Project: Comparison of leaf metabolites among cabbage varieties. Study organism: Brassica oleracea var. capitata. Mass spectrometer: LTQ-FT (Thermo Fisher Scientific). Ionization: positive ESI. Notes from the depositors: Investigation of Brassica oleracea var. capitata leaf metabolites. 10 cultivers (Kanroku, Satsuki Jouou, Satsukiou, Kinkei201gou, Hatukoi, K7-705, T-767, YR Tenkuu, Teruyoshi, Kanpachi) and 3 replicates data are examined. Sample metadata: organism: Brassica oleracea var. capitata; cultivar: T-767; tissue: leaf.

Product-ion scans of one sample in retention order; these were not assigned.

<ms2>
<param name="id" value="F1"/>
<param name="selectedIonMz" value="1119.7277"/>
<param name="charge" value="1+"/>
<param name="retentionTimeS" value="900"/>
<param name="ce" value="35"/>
<m_z>1091.8871</m_z>
<height>1000</height>
</ms2>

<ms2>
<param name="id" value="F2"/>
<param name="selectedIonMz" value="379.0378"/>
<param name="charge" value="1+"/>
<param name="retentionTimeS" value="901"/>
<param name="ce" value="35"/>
<m_z>310.0037 311.0449</m_z>
<height>269 1000</height>
</ms2>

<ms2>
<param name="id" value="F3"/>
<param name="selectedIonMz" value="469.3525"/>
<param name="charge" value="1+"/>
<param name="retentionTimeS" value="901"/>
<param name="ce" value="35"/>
<m_z>221.1740 280.9347 317.0594 326.1472 340.0345 356.0078 363.2070 381.3264 397.4842 398.1311 408.2708 410.1258 413.1624 423.0535 425.2828 429.2043 451.1629 452.1818</m_z>
<height>191 228 192 324 261 375 173 193 121 184 177 851 188 111 1000 355 950 247</height>
</ms2>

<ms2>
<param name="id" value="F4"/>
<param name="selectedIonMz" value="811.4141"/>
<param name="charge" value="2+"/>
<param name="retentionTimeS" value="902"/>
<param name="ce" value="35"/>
<m_z>666.1016 679.8575 680.5103 722.3613 723.0099 736.6392 737.4494 787.8076 788.5410 793.2521 794.0404 801.8595 1065.5714 1066.5405 1164.5317 1165.5684 1221.5681 1222.5656</m_z>
<height>122 218 335 52 99 1000 220 78 147 71 55 47 42 44 144 116 62 49</height>
</ms2>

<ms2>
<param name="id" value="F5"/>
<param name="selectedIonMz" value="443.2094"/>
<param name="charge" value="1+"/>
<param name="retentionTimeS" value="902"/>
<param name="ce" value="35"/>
<m_z>221.1505 222.1053 383.9039</m_z>
<height>917 1000 64</height>
</ms2>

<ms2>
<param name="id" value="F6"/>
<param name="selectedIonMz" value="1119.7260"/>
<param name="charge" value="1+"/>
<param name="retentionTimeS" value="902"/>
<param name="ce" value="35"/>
<m_z>704.8704 722.6982 763.7241</m_z>
<height>1000 604 892</height>
</ms2>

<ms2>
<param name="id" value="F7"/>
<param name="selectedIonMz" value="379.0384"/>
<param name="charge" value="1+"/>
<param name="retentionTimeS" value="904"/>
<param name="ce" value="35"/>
<m_z>309.9862 310.9536</m_z>
<height>335 1000</height>
</ms2>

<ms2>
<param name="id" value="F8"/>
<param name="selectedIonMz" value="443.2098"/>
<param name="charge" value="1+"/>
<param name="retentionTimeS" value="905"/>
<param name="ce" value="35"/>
<m_z>221.1619 222.1423 384.0214</m_z>
<height>780 1000 59</height>
</ms2>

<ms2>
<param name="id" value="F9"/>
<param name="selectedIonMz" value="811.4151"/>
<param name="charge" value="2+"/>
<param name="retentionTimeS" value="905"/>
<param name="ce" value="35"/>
<m_z>666.1743 680.2286 681.1008 722.9685 723.7204 728.0311 736.7177 737.4745 788.2248 788.9360 793.5388 1065.6962 1066.6570 1164.4648 1165.5708 1166.6018 1221.6851 1222.6093</m_z>
<height>108 449 136 98 42 88 1000 372 161 57 79 55 60 101 170 41 46 54</height>
</ms2>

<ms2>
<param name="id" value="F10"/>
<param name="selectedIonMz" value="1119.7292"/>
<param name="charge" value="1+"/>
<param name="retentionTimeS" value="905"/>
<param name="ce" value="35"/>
<m_z>668.5198 742.0616 751.5280 899.0151 908.4982 957.1656</m_z>
<height>1000 490 337 249 670 360</height>
</ms2>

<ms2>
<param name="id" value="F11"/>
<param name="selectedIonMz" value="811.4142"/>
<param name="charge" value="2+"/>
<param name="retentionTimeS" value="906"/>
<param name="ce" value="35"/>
<m_z>666.1536 680.1649 680.9847 722.7914 723.6966 727.6876 736.6954 737.5122 787.8214 788.5917 793.6032 801.8975 1065.4254 1066.5062 1164.4796 1165.5676 1166.6985 1222.5024</m_z>
<height>115 576 171 148 55 50 1000 291 62 241 118 50 55 61 112 191 54 86</height>
</ms2>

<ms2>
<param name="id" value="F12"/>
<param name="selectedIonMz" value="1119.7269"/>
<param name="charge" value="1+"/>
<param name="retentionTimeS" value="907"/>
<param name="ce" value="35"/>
<m_z>1057.2798 1101.6090 1102.7120</m_z>
<height>359 1000 928</height>
</ms2>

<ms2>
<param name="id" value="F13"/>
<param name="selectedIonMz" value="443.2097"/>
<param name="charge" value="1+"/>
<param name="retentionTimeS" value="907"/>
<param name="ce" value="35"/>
<m_z>221.1602 222.1367 382.8135 384.0019</m_z>
<height>837 1000 22 70</height>
</ms2>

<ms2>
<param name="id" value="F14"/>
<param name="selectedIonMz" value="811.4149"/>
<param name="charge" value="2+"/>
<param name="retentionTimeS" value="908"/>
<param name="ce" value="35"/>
<m_z>666.0863 679.8142 680.4756 722.7465 727.7940 728.5430 736.6361 737.4456 787.8228 788.4732 793.6503 801.9678 1065.5360 1066.4758 1164.5299 1165.5698 1221.6132 1222.5798</m_z>
<height>125 219 374 138 48 42 1000 239 57 163 80 58 61 64 155 117 62 59</height>
</ms2>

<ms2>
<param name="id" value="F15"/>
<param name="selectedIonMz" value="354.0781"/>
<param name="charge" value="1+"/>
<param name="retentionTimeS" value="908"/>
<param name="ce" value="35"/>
<m_z>130.0693 177.0549 207.9949 225.0230 279.1483</m_z>
<height>32 79 128 1000 93</height>
</ms2>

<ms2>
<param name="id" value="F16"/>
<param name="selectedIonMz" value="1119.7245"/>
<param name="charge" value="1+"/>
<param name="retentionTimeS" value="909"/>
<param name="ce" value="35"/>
<m_z>551.2812 570.0768 652.5198 1055.5205 1061.6691</m_z>
<height>493 802 1000 335 303</height>
</ms2>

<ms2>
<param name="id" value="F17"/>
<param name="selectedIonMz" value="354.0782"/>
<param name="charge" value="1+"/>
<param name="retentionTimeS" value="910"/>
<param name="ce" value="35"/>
<m_z>130.0575 177.0874 207.9978 225.0446 279.0408</m_z>
<height>41 80 134 1000 95</height>
</ms2>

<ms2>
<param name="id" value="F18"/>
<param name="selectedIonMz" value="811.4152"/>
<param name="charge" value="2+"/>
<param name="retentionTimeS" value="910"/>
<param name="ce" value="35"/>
<m_z>665.7693 666.3931 680.1553 680.8953 722.7339 736.7055 737.4291 788.2720 788.9384 794.0701 801.8473 994.3657 1065.5627 1066.6083 1164.4521 1165.5374 1221.5337 1222.4921</m_z>
<height>64 104 434 123 162 1000 264 130 53 74 59 47 46 71 119 129 46 59</height>
</ms2>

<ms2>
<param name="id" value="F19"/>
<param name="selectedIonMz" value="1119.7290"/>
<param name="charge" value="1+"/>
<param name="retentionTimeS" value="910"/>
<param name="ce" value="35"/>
<m_z>795.4336 988.1016 994.6055</m_z>
<height>358 1000 572</height>
</ms2>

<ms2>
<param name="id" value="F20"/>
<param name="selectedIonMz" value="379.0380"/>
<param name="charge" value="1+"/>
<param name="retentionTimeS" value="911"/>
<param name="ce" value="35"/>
<m_z>309.9833 310.9576</m_z>
<height>308 1000</height>
</ms2>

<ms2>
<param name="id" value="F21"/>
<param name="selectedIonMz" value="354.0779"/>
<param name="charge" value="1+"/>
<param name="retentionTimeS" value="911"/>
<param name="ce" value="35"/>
<m_z>130.1343 177.0017 207.9790 225.0010 279.0165</m_z>
<height>28 76 120 1000 95</height>
</ms2>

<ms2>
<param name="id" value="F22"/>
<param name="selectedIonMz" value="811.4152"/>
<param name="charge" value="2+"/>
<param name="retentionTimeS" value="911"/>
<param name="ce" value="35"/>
<m_z>665.8588 666.5829 680.1006 680.9756 722.7165 728.3771 736.2937 737.0397 787.8050 788.5087 793.3456 801.7897 1065.5535 1066.4680 1164.5405 1165.5573 1221.6274 1222.6084</m_z>
<height>109 135 622 149 166 74 610 1000 119 199 102 85 83 69 216 174 78 64</height>
</ms2>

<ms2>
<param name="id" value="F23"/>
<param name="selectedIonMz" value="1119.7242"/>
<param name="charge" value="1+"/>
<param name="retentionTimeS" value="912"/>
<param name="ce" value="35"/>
<m_z>890.4697 1076.4934 1091.6074</m_z>
<height>155 444 1000</height>
</ms2>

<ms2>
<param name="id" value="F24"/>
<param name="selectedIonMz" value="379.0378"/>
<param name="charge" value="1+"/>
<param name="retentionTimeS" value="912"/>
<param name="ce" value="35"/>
<m_z>310.0069 310.9899</m_z>
<height>324 1000</height>
</ms2>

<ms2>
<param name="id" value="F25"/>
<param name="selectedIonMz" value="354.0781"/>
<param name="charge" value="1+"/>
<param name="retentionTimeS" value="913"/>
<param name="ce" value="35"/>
<m_z>130.0910 177.0417 207.9275 225.0078 279.0603 336.0758</m_z>
<height>38 88 116 1000 108 23</height>
</ms2>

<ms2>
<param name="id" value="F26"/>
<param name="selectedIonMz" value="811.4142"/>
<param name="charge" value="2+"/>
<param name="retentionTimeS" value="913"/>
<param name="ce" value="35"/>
<m_z>666.1791 680.0947 680.9408 722.6929 728.0543 736.6558 737.3726 787.8090 788.5217 793.2448 793.9965 1065.4724 1066.5149 1164.5967 1165.5519 1166.5862 1221.5929 1222.5081</m_z>
<height>140 477 135 135 57 1000 185 52 193 47 59 64 65 157 152 46 60 52</height>
</ms2>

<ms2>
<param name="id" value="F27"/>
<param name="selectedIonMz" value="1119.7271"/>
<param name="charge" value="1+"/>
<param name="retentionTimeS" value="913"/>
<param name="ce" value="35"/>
<m_z>650.0952 874.5548 1062.4094 1075.5771</m_z>
<height>241 504 1000 441</height>
</ms2>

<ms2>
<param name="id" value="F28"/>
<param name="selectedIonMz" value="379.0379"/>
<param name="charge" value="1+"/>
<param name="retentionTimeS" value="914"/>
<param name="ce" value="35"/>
<m_z>309.9913 310.9868</m_z>
<height>312 1000</height>
</ms2>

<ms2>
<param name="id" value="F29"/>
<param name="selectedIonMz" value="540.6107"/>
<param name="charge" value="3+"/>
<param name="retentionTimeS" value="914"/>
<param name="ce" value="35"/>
<m_z>235.1187 246.1561 272.2271 273.9518 357.2253 377.4287 379.1921 394.4136 404.7286 409.1770 446.8149 462.5838 505.2600 522.2747 630.4832 727.8913 736.3566 745.3533</m_z>
<height>165 134 157 83 96 84 299 107 267 570 189 193 78 361 165 162 1000 579</height>
</ms2>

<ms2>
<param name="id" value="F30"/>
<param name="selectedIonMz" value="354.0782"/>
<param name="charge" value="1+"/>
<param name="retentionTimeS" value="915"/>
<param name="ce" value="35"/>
<m_z>130.1421 177.0502 207.9349 225.0471 279.0832 336.0873</m_z>
<height>32 99 142 1000 98 20</height>
</ms2>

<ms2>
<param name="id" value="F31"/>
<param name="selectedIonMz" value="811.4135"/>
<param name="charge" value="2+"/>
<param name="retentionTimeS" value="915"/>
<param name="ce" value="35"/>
<m_z>665.7626 666.5522 680.0917 681.0152 722.6888 736.2964 736.9998 788.1788 789.0103 793.1854 794.0395 1065.4407 1066.4684 1164.5532 1165.5420 1166.6353 1221.6217 1222.5222</m_z>
<height>65 102 657 125 129 667 1000 251 83 68 63 101 60 206 165 45 72 74</height>
</ms2>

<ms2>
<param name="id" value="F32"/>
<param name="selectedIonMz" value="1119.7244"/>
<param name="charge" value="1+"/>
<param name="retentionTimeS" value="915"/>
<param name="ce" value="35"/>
<m_z>930.9473 1020.8857 1092.5959</m_z>
<height>1000 681 254</height>
</ms2>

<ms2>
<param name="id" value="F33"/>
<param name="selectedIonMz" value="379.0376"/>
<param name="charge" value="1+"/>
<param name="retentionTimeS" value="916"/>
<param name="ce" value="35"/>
<m_z>310.0063 310.9784</m_z>
<height>328 1000</height>
</ms2>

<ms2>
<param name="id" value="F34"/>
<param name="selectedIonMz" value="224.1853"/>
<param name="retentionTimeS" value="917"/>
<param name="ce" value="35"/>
<m_z>121.0580 148.1563 153.0500 178.1739 182.1985 183.0731 188.9695 196.1904 200.9017 205.8776 207.1178 208.1754</m_z>
<height>69 36 25 37 23 222 21 29 28 94 1000 177</height>
</ms2>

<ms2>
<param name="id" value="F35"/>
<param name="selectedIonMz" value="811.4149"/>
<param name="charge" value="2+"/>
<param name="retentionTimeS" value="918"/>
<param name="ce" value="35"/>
<m_z>666.2477 680.0991 680.9886 722.7021 727.9949 736.6838 737.4678 788.1907 788.9844 793.0997 793.8924 1065.4164 1066.4312 1164.5031 1165.5306 1166.4651 1221.5022 1222.6279</m_z>
<height>143 533 109 113 42 1000 250 130 59 65 48 61 44 154 106 40 57 68</height>
</ms2>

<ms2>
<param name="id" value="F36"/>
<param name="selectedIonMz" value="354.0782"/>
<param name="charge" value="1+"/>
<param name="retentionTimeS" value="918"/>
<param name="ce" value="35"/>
<m_z>130.0752 177.1322 207.9631 225.0927 279.0923 336.0162</m_z>
<height>31 75 132 1000 105 24</height>
</ms2>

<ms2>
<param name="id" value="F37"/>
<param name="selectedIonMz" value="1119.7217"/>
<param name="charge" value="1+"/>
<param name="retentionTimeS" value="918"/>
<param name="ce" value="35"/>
<m_z>669.3989 895.2056 1061.7886</m_z>
<height>527 1000 279</height>
</ms2>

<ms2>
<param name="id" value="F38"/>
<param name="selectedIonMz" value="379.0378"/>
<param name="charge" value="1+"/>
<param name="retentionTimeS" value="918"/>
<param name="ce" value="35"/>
<m_z>310.0070 310.9903</m_z>
<height>320 1000</height>
</ms2>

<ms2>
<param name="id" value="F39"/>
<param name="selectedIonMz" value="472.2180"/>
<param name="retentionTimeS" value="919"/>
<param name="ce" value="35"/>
<m_z>251.1288</m_z>
<height>1000</height>
</ms2>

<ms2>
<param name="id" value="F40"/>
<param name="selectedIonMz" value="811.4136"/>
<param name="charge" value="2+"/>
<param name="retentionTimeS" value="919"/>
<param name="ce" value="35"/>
<m_z>666.2384 680.1919 680.9605 722.7410 728.0668 736.3597 736.9932 738.0728 788.2736 789.0303 793.2604 794.0223 1065.5013 1066.4938 1164.4993 1165.6006 1166.6343 1222.5502</m_z>
<height>211 529 142 140 68 353 1000 46 192 67 57 61 70 67 117 172 46 93</height>
</ms2>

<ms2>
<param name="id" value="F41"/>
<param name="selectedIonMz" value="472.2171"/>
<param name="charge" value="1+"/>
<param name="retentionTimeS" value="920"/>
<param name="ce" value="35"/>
<m_z>251.1600</m_z>
<height>1000</height>
</ms2>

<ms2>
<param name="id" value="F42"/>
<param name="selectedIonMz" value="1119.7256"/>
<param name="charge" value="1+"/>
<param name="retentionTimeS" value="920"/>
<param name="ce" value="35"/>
<m_z>601.1118 762.2443 835.2484 873.0323 1050.5391</m_z>
<height>1000 150 823 229 299</height>
</ms2>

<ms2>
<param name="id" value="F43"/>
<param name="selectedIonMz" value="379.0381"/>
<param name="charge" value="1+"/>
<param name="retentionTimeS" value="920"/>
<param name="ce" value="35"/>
<m_z>310.0060 310.9917</m_z>
<height>293 1000</height>
</ms2>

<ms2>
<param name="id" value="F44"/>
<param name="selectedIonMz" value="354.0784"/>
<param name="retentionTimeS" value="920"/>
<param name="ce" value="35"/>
<m_z>130.0605 177.0895 208.0654 225.0453 279.0280 335.9854</m_z>
<height>32 83 124 1000 112 31</height>
</ms2>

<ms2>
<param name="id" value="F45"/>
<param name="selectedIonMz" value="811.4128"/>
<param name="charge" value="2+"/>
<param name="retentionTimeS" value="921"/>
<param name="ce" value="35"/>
<m_z>666.1469 680.1806 681.0883 722.6823 736.6806 737.4653 787.7908 788.5939 793.2195 794.0511 801.8698 1065.5406 1066.5067 1164.5444 1165.5273 1166.4714 1221.6482 1222.5212</m_z>
<height>141 502 90 134 1000 235 81 163 87 61 44 56 61 138 138 44 53 52</height>
</ms2>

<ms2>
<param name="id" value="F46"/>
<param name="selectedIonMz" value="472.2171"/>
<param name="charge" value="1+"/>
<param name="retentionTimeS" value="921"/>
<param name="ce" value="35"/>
<m_z>251.0924</m_z>
<height>1000</height>
</ms2>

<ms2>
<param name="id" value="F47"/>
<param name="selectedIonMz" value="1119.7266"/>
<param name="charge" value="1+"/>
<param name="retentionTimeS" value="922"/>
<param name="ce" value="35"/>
<m_z>661.6696 682.4514 811.4171 1058.9009 1091.5997</m_z>
<height>514 120 379 1000 120</height>
</ms2>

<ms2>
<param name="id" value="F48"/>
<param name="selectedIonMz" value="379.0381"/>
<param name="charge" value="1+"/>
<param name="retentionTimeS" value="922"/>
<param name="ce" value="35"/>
<m_z>310.0077 310.9689</m_z>
<height>309 1000</height>
</ms2>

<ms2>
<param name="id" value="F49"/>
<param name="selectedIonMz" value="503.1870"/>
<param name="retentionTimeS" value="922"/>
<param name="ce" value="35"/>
<m_z>230.1983 242.1145 278.0808 324.1252 390.0315</m_z>
<height>35 23 23 1000 58</height>
</ms2>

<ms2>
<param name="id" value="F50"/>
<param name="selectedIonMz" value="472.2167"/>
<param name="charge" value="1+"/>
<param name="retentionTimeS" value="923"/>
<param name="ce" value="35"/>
<m_z>251.0945</m_z>
<height>1000</height>
</ms2>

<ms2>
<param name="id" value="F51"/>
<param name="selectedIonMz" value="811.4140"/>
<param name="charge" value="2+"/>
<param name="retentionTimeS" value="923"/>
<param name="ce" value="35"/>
<m_z>666.1835 680.1476 680.9819 722.6491 728.2089 736.3228 737.0129 737.9335 788.1830 793.1426 794.1268 801.7654 1065.4445 1066.5525 1164.4731 1165.5291 1166.6492 1222.5774</m_z>
<height>215 690 120 198 84 605 1000 74 227 90 74 92 90 80 208 184 75 86</height>
</ms2>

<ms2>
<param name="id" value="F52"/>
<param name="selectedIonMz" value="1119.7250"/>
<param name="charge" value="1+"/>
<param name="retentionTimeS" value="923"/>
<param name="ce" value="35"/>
<m_z>816.6973 833.3645</m_z>
<height>154 1000</height>
</ms2>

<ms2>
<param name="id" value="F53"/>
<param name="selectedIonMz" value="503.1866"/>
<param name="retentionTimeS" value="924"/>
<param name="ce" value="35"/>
<m_z>230.1879 324.1630 390.1696</m_z>
<height>39 1000 64</height>
</ms2>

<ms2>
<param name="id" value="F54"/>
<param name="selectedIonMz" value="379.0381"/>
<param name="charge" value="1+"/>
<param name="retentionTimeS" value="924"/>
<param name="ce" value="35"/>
<m_z>309.9186 311.0300</m_z>
<height>298 1000</height>
</ms2>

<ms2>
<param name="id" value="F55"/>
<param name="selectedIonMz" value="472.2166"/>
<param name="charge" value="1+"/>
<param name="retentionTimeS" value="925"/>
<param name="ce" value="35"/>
<m_z>251.1206</m_z>
<height>1000</height>
</ms2>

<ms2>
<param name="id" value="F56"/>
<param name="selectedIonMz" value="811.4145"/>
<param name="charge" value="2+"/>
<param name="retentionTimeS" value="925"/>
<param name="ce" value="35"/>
<m_z>665.8395 666.4865 680.1520 680.9830 722.6075 723.4512 727.7742 736.3328 737.0168 788.2612 789.0688 793.9199 1065.4623 1066.4888 1164.5422 1165.5436 1221.5022 1222.5579</m_z>
<height>73 108 605 142 114 56 59 484 1000 229 54 72 57 63 147 187 56 80</height>
</ms2>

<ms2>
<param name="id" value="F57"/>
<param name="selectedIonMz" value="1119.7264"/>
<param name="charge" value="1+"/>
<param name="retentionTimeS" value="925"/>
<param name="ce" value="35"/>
<m_z>340.2583 571.2368 846.4045 1075.4021</m_z>
<height>527 375 1000 614</height>
</ms2>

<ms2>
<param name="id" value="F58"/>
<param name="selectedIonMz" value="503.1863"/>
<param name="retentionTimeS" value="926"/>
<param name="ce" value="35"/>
<m_z>230.1931 278.0875 324.1274 390.1539</m_z>
<height>32 20 1000 41</height>
</ms2>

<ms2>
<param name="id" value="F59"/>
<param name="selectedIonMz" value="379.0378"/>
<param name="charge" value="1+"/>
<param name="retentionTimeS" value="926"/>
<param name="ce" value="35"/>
<m_z>309.9825 311.0602</m_z>
<height>280 1000</height>
</ms2>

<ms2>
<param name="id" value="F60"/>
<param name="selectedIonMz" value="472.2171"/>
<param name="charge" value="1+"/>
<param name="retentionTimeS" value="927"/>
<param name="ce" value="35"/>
<m_z>251.1626</m_z>
<height>1000</height>
</ms2>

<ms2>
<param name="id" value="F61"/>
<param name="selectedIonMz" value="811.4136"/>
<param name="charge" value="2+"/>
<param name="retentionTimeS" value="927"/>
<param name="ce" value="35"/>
<m_z>665.9414 666.6484 680.1722 680.9908 722.7473 727.7199 736.2967 736.9896 787.7835 788.5048 792.9742 793.8625 1065.4614 1066.5276 1164.4784 1165.5786 1221.4644 1222.4723</m_z>
<height>93 85 621 139 168 60 424 1000 74 190 59 69 61 70 166 168 75 92</height>
</ms2>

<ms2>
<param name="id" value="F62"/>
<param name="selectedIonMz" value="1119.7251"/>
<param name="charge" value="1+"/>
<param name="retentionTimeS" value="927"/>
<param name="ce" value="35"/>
<m_z>509.3729 571.1093 850.5382 956.9688 1075.8242 1092.8556</m_z>
<height>208 225 1000 485 392 606</height>
</ms2>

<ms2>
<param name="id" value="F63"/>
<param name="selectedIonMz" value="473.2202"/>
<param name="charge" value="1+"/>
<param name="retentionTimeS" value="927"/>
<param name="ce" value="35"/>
<m_z>251.1337 252.2438</m_z>
<height>1000 780</height>
</ms2>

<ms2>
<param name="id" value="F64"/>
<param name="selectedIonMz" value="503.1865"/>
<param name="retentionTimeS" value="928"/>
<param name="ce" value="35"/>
<m_z>230.0810 277.9785 324.1283 390.1516</m_z>
<height>33 39 1000 45</height>
</ms2>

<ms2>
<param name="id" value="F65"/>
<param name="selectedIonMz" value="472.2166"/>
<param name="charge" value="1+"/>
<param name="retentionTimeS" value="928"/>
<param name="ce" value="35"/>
<m_z>251.1260</m_z>
<height>1000</height>
</ms2>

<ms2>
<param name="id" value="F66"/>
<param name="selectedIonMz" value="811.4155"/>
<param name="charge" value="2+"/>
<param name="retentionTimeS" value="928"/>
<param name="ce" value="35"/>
<m_z>666.1572 680.1958 681.0079 722.7132 723.5466 728.2868 736.6552 737.4716 788.0027 788.6069 793.4964 801.6651 1065.5468 1066.4651 1164.5836 1165.5291 1166.6228 1222.6162</m_z>
<height>141 470 133 119 31 28 1000 232 68 151 107 37 35 42 155 131 34 58</height>
</ms2>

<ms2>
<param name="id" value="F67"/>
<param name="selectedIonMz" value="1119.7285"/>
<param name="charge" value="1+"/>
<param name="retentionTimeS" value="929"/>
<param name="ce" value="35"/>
<m_z>623.2878 1064.5988 1087.2443 1092.6503 1101.3105</m_z>
<height>410 248 871 1000 648</height>
</ms2>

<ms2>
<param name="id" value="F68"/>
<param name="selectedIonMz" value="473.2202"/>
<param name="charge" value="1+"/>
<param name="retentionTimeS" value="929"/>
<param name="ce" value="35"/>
<m_z>251.1331 252.1559</m_z>
<height>1000 604</height>
</ms2>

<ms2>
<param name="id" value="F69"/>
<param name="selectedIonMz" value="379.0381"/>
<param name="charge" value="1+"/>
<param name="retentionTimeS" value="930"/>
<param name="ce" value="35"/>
<m_z>309.9135 310.9313</m_z>
<height>317 1000</height>
</ms2>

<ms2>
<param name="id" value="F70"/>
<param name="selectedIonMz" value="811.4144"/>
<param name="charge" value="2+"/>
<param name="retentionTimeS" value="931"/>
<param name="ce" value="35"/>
<m_z>666.1878 680.2042 681.0329 723.0859 727.9568 736.7466 737.4581 788.3194 789.1137 793.9151 801.9389 1065.4712 1066.4718 1164.6592 1165.6018 1166.7343 1221.5652 1222.5776</m_z>
<height>116 589 103 133 55 1000 301 233 66 93 47 50 70 110 161 46 52 62</height>
</ms2>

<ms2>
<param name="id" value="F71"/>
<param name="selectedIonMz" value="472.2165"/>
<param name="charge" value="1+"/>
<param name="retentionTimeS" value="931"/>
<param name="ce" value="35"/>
<m_z>251.1123</m_z>
<height>1000</height>
</ms2>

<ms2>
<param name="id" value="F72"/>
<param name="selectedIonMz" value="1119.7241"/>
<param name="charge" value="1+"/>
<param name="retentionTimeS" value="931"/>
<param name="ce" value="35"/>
<m_z>608.8313 778.0405 960.9570 1055.6134 1061.6404</m_z>
<height>311 242 658 981 1000</height>
</ms2>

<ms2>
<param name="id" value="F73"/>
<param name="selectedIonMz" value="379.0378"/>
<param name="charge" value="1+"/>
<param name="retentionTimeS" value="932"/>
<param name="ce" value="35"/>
<m_z>310.0424 310.9543</m_z>
<height>355 1000</height>
</ms2>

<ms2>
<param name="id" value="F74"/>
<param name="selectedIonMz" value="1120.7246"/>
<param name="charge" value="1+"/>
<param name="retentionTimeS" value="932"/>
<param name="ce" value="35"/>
<m_z>553.8741 666.1824 778.0593 857.5585 877.7993 879.0020 890.0513 963.7474 964.4709 966.5580 982.8948 989.9911 994.4451 1007.4065 1010.5359 1075.3097 1093.8289 1114.2451</m_z>
<height>215 88 277 112 257 157 81 44 65 57 95 1000 41 78 82 114 89 50</height>
</ms2>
